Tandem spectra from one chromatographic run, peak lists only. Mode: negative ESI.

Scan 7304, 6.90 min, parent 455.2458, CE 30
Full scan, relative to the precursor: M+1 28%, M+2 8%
strong (>30%): 100.9334
weak (<5%): 101.9335 419.3361

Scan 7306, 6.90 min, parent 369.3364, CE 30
strong (>30%): 369.3365
medium (5-30%): 323.3311

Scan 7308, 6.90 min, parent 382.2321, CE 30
strong (>30%): 116.9283 336.2288 339.1988
medium (5-30%): 84.9385 99.9257 100.9335 114.9337 321.1882 335.2278 365.1788

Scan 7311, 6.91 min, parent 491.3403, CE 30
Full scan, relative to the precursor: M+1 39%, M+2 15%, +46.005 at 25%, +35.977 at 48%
strong (>30%): 433.2612
weak (<5%): 434.2638

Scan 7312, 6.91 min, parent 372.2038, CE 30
strong (>30%): 50.8960 85.9393

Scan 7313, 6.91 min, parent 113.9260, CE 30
strong (>30%): 113.9260
weak (<5%): 44.9981 97.9311

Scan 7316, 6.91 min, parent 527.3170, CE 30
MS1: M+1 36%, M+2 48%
strong (>30%): 433.2617
medium (5-30%): 100.9333
weak (<5%): 198.8628 434.2639

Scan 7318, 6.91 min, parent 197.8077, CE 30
strong (>30%): 162.8389 197.8077
medium (5-30%): 160.8418

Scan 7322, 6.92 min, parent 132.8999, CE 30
strong (>30%): 115.9204
medium (5-30%): 100.9334 132.9002
weak (<5%): 116.9205

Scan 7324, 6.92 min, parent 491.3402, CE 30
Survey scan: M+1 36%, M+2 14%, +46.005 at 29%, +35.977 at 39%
strong (>30%): 435.2615
medium (5-30%): 434.2640
weak (<5%): 436.2628

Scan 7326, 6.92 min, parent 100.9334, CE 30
strong (>30%): 100.9334
weak (<5%): 99.9257

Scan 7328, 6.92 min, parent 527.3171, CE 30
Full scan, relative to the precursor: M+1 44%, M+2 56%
strong (>30%): 200.8585 433.2622 435.2612
medium (5-30%): 80.9651 100.9334 116.9281 434.2611
weak (<5%): 107.9060 125.8735 201.8581

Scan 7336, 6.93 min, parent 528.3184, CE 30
strong (>30%): 433.2621 434.2639
medium (5-30%): 100.9334 200.8584 435.2616
weak (<5%): 101.9336 116.9287 134.8944 144.9232 160.8417

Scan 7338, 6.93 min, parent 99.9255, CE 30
strong (>30%): 99.9256
weak (<5%): 83.9310

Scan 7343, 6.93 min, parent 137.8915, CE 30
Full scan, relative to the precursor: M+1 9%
strong (>30%): 137.8914
weak (<5%): 136.8913 137.9192 138.0180

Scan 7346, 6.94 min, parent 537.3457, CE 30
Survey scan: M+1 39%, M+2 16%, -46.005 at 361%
strong (>30%): 433.2617
medium (5-30%): 100.9331 237.2218 280.2640 281.2674 434.2628
weak (<5%): 127.9244 144.9232 183.8559 254.2484

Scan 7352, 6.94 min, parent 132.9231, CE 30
strong (>30%): 115.9204 132.9231
medium (5-30%): 100.9334
weak (<5%): 116.9203

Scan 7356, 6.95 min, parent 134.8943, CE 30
strong (>30%): 134.8943
weak (<5%): 134.8662 134.9217

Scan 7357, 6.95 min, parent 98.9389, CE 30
strong (>30%): 98.9389
weak (<5%): 97.9311

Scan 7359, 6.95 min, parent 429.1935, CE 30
strong (>30%): 100.9334
medium (5-30%): 99.9256 116.9284 172.9551 213.0943
weak (<5%): 84.9387 119.9063 142.9444 255.1069 393.2039

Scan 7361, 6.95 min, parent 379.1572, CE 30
strong (>30%): 333.2278
medium (5-30%): 116.9283 275.1492 379.1569
weak (<5%): 99.9259

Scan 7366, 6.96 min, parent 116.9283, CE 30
strong (>30%): 116.9285
weak (<5%): 99.9256

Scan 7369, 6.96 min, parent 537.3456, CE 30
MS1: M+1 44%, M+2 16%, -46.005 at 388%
strong (>30%): 213.0953 281.0518 351.2518 435.2623
medium (5-30%): 80.9649 100.9333 183.8559 184.8569 200.9867 280.2635

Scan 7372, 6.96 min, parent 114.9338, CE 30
strong (>30%): 114.9338
medium (5-30%): 99.9256
weak (<5%): 71.0134 83.9320 97.9313

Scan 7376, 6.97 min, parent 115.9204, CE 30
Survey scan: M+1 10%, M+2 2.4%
strong (>30%): 115.9204
weak (<5%): 99.9257

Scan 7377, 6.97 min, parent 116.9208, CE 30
strong (>30%): 99.9256

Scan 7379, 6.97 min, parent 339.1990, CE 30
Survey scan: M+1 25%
strong (>30%): 339.1980
weak (<5%): 163.1128 235.9278 310.0453 314.3600

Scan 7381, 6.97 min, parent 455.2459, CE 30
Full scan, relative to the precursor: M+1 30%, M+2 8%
strong (>30%): 100.9333
weak (<5%): 99.9256

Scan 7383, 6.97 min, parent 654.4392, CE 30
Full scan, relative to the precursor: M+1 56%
strong (>30%): 116.9282
weak (<5%): 100.9336 114.9338 117.9283 355.3204 381.2733 398.3638 410.3608 618.2017

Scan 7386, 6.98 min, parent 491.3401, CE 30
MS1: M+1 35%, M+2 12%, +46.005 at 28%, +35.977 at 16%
strong (>30%): 435.2608
medium (5-30%): 434.2639
weak (<5%): 436.2624

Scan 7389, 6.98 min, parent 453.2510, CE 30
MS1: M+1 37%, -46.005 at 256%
strong (>30%): 98.9390
medium (5-30%): 100.9335 152.9958 349.1685 407.2786
weak (<5%): 171.0058 359.1404 363.1826

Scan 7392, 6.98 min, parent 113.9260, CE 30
strong (>30%): 113.9260
weak (<5%): 44.9981 97.9312

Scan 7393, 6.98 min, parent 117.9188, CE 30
strong (>30%): 117.9189
medium (5-30%): 99.9256 100.9259
weak (<5%): 101.9236

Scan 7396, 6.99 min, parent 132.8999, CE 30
strong (>30%): 115.9204
medium (5-30%): 100.9334 132.9002
weak (<5%): 116.9204

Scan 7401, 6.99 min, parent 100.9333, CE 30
strong (>30%): 100.9333
weak (<5%): 99.9256

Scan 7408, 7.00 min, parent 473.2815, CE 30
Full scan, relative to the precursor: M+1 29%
strong (>30%): 473.2836
weak (<5%): 57.9899 75.9027 100.9339 162.8389 279.2304 311.2001 323.2007

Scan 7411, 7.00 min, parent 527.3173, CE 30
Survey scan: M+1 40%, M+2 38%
strong (>30%): 433.2619
medium (5-30%): 76.9523 100.9335 527.3173
weak (<5%): 80.9652 116.9282 176.8595 434.2646

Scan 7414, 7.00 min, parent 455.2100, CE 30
strong (>30%): 100.9333

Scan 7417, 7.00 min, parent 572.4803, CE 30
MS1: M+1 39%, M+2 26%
strong (>30%): 80.9652 100.9335 116.9283 125.8733 144.9231 405.1725 522.3904
medium (5-30%): 137.0016 200.8567 545.4213

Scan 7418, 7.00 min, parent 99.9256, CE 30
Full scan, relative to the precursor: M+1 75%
strong (>30%): 99.9256
weak (<5%): 83.9310

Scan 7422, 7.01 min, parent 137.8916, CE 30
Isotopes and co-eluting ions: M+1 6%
strong (>30%): 137.8914
weak (<5%): 136.8916 137.9193

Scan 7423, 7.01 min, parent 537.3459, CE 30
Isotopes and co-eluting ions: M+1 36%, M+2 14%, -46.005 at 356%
strong (>30%): 183.8564 280.2632 434.2632
medium (5-30%): 100.9335 201.8655 237.2213 281.2683 402.2994 433.2623 506.4898

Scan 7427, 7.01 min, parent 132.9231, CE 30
strong (>30%): 115.9203 132.9229
medium (5-30%): 100.9333
weak (<5%): 116.9201

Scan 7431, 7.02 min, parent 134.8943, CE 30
strong (>30%): 134.8942
weak (<5%): 134.8661 134.9217

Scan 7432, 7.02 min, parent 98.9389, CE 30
strong (>30%): 98.9389
weak (<5%): 97.9310

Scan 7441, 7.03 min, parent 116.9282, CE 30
strong (>30%): 116.9285
weak (<5%): 99.9257

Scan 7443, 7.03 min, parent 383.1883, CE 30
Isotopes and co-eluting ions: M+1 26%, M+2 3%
strong (>30%): 116.9283 383.1882
medium (5-30%): 84.9385 100.9334 321.1882 337.3466 339.1987
weak (<5%): 99.9258 336.3340 365.1777

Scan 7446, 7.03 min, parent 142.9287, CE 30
strong (>30%): 98.9389
weak (<5%): 142.9285

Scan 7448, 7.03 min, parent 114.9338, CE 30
strong (>30%): 114.9338
medium (5-30%): 99.9256
weak (<5%): 97.9311

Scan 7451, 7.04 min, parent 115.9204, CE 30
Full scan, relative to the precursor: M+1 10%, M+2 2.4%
strong (>30%): 115.9204
weak (<5%): 99.9256

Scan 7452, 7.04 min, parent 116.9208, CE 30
strong (>30%): 99.9256

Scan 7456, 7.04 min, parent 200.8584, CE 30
strong (>30%): 200.8583
medium (5-30%): 99.9256
weak (<5%): 164.8358

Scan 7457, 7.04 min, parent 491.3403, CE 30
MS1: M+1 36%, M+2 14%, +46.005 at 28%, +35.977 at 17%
strong (>30%): 435.2614
medium (5-30%): 434.2639
weak (<5%): 436.2618

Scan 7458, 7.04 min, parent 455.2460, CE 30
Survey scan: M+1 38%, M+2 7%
strong (>30%): 100.9334 101.9335

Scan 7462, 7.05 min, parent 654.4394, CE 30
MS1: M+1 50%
strong (>30%): 116.9283
weak (<5%): 100.9334 355.3211 381.2742 398.3625 410.3628 618.1982

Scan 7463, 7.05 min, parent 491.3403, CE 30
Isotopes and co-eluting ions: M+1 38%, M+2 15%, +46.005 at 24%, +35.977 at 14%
strong (>30%): 435.2614
medium (5-30%): 434.2640
weak (<5%): 436.2629

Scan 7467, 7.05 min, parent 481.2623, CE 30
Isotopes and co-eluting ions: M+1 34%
strong (>30%): 100.9334
weak (<5%): 101.9334 125.8730 284.2671

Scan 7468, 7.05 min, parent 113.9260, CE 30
strong (>30%): 113.9259
weak (<5%): 44.9980 97.9313

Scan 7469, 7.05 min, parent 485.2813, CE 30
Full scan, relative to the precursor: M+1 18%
strong (>30%): 485.2818
weak (<5%): 53.9212 75.0396 100.9334 101.9336 342.3511

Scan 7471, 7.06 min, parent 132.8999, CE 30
strong (>30%): 115.9204
medium (5-30%): 100.9334 132.9002
weak (<5%): 116.9203

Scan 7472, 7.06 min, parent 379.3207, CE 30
strong (>30%): 333.2281 379.3204
medium (5-30%): 99.9256 100.9333 116.9283 333.3131 335.1666
weak (<5%): 84.9387 317.1589 361.1462

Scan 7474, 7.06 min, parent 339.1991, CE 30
strong (>30%): 339.1982
weak (<5%): 163.1128 224.7603

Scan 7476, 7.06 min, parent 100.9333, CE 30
strong (>30%): 100.9333
weak (<5%): 99.9256

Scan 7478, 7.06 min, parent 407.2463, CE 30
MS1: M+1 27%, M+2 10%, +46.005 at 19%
strong (>30%): 350.1697
medium (5-30%): 349.1682 392.2168
weak (<5%): 116.9280 351.1658

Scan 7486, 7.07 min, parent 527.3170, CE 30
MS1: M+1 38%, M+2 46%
strong (>30%): 433.2619
medium (5-30%): 100.9334 134.8944
weak (<5%): 80.9652 101.9337 144.9228 434.2631 437.2708 467.3051

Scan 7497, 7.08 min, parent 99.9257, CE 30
strong (>30%): 99.9256
weak (<5%): 83.9314

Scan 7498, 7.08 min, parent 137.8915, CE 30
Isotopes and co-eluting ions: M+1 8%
strong (>30%): 137.8914
weak (<5%): 136.8915 138.0198

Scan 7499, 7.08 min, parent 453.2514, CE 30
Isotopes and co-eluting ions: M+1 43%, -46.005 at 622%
strong (>30%): 98.9389 349.1669 407.2778
medium (5-30%): 152.9957 171.0069 384.3554

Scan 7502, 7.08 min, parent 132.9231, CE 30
strong (>30%): 115.9204 132.9230
medium (5-30%): 100.9334
weak (<5%): 116.9203

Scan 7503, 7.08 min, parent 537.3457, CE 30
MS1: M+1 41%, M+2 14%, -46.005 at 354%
strong (>30%): 433.2619
medium (5-30%): 100.9331 237.2219 254.2485 263.2378 280.2633 281.2670 340.3308 434.2629 506.4973

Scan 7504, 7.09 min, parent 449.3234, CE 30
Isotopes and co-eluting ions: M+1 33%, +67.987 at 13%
strong (>30%): 381.3361
weak (<5%): 335.3303 382.3406

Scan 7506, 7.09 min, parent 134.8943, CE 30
strong (>30%): 134.8943
weak (<5%): 134.8677 134.9215

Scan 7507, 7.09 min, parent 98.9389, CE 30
strong (>30%): 98.9389
weak (<5%): 97.9314 98.9071 98.9654

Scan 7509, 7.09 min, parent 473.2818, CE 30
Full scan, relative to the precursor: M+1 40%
strong (>30%): 473.2813
weak (<5%): 55.9617 72.9338 120.8995

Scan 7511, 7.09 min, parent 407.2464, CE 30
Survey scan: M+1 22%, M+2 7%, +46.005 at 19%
strong (>30%): 350.1695
medium (5-30%): 349.1682 392.2167
weak (<5%): 351.1666 391.2159

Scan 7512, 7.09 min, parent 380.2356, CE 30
strong (>30%): 334.2303 335.3310
medium (5-30%): 100.9260 100.9334 116.0721 116.9285 117.9286 333.3142 334.3151 362.1487

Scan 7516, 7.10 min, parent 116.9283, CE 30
strong (>30%): 116.9285
weak (<5%): 99.9256

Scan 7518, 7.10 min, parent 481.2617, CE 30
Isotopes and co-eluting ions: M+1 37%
strong (>30%): 100.9334 101.9336
weak (<5%): 127.8702

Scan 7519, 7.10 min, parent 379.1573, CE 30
strong (>30%): 116.9283 333.2281 333.3120 379.1573
medium (5-30%): 84.9386 99.9257 100.9333 275.1501 317.1575 335.1669

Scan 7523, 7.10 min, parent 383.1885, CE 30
strong (>30%): 116.9283 336.3347 337.3462 383.1886
medium (5-30%): 84.9387 100.9335 335.3314 339.1993
weak (<5%): 321.1884

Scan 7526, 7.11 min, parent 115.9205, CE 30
strong (>30%): 115.9204
weak (<5%): 99.9256

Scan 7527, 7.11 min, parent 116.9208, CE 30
strong (>30%): 99.9257

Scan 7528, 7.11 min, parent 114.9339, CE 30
strong (>30%): 114.9338
medium (5-30%): 99.9256
weak (<5%): 41.9986 71.0136 97.9313

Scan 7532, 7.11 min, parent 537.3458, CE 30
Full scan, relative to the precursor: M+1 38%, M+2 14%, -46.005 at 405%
strong (>30%): 280.2640 433.2619 434.2630
medium (5-30%): 100.9335 152.9957 237.2229 281.0511 281.2675 351.2531 435.2617

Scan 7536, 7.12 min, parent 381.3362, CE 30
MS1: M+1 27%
strong (>30%): 381.3359
medium (5-30%): 335.3312

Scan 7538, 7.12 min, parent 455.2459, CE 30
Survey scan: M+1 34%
strong (>30%): 100.9334

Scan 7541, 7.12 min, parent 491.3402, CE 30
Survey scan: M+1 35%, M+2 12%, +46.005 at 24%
strong (>30%): 433.2613
medium (5-30%): 434.2638

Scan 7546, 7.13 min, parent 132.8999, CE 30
strong (>30%): 115.9204
medium (5-30%): 100.9334 132.9001
weak (<5%): 116.9204

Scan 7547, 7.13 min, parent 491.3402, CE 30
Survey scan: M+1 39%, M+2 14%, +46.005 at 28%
strong (>30%): 435.2615
medium (5-30%): 434.2639
weak (<5%): 436.2624

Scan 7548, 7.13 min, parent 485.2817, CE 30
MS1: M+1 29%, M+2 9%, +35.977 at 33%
strong (>30%): 485.2816
medium (5-30%): 100.9333 101.9338
weak (<5%): 53.9212 88.9342 102.9310 111.0808 130.9283 377.3266

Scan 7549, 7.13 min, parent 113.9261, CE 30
strong (>30%): 113.9260
weak (<5%): 44.9981 46.0015 97.9313

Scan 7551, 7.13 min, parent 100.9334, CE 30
strong (>30%): 100.9334
weak (<5%): 99.9258

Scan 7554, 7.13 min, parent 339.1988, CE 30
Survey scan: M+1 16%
strong (>30%): 339.1982
weak (<5%): 140.1503 163.1123 175.0401

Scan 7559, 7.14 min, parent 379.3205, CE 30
strong (>30%): 333.2281 379.3204
medium (5-30%): 84.9385 99.9256 100.9333 116.9284 275.1498 317.1573 333.3113 335.1676

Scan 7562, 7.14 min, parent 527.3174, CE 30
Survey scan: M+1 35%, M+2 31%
strong (>30%): 100.9333 433.2627
medium (5-30%): 134.8944 163.0401 246.9689 293.1721 404.1879 437.2736 466.2395 510.2246

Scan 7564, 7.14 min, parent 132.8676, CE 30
strong (>30%): 115.9204
medium (5-30%): 100.9334 132.8678

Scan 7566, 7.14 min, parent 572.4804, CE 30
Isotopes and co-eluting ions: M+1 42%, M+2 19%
strong (>30%): 80.9651 100.9336 116.9285 267.2347 465.3025 514.2817 522.3918 526.4874 529.2617 555.4389

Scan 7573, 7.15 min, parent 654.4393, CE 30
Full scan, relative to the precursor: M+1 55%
strong (>30%): 116.9283
weak (<5%): 100.9334 117.9289 355.3204 398.3637

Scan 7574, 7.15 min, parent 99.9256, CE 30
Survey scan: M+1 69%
strong (>30%): 99.9256
weak (<5%): 68.0608 83.9316

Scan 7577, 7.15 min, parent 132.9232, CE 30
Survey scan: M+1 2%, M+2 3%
strong (>30%): 115.9204 132.9230
medium (5-30%): 100.9334
weak (<5%): 116.9204

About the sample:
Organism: Mus musculus
Mass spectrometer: Thermo Orbitrap Exploris 120
Preparation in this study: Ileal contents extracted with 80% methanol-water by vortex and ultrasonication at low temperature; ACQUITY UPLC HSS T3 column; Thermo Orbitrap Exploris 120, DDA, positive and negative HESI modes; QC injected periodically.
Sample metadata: treatment: sodium fluoride (gavage); extract: 80% methanol-water; dose: 12 mg/kg; material: ileal contents; strain: C57BL/6J; time: 8 weeks
Data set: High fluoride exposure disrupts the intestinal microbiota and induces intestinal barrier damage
